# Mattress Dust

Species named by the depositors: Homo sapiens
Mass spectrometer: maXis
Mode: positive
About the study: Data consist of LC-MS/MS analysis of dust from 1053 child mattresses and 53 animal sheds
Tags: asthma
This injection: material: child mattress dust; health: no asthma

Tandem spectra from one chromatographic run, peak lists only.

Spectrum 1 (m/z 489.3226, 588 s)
**abundant (above 33% of base peak)** 489.3188
**less abundant (8-33%)** 133.0848, 166.0891, 177.1104, 144.0759
**low abundance (below 8%)** 199.0923, 333.1861

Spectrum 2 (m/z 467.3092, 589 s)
**abundant (above 33% of base peak)** 467.3093
**less abundant (8-33%)** 333.1916
**low abundance (below 8%)** 166.0878

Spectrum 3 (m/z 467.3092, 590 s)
**abundant (above 33% of base peak)** 467.3086
**less abundant (8-33%)** 421.2509
**low abundance (below 8%)** 133.0859

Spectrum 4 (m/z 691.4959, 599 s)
**abundant (above 33% of base peak)** 691.4962
**low abundance (below 8%)** 177.1142

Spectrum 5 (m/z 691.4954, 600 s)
**abundant (above 33% of base peak)** 691.4951
**low abundance (below 8%)** 133.0815

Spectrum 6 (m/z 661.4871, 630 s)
**abundant (above 33% of base peak)** 661.4871

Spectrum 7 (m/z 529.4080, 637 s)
**abundant (above 33% of base peak)** 529.4066
**low abundance (below 8%)** 529.3354

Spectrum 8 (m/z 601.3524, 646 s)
**abundant (above 33% of base peak)** 189.0546, 321.1495
**less abundant (8-33%)** 190.0571, 135.0444, 161.0963, 161.0596
**low abundance (below 8%)** 322.1505, 599.4482, 282.1603, 263.1002, 215.1069, 253.1577

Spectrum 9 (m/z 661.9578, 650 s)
**abundant (above 33% of base peak)** 133.0861, 166.0871, 421.2410, 221.1368, 419.2232

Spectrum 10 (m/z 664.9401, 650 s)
**abundant (above 33% of base peak)** 664.9380
**less abundant (8-33%)** 177.1119, 133.0865, 421.2421, 221.1382
**low abundance (below 8%)** 188.1009, 144.0756

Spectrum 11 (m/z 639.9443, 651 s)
**abundant (above 33% of base peak)** 177.1109, 221.1375, 333.1906, 133.0862, 311.2995, 377.2142, 166.0895, 144.0750, 188.1011

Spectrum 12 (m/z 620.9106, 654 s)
**abundant (above 33% of base peak)** 620.9111
**less abundant (8-33%)** 133.0874
**low abundance (below 8%)** 188.1030, 144.0744

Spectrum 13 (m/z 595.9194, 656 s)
**abundant (above 33% of base peak)** 133.0851, 177.1113, 144.0768, 166.0903
**less abundant (8-33%)** 122.0639, 217.1014, 479.2438

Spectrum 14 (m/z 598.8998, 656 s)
**abundant (above 33% of base peak)** 598.8997
**less abundant (8-33%)** 144.0765
**low abundance (below 8%)** 221.1380, 177.1087

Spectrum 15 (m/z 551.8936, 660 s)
**abundant (above 33% of base peak)** 133.0877, 144.0756, 377.2100, 166.0897, 421.2453

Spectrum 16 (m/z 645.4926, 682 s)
**abundant (above 33% of base peak)** 645.4921
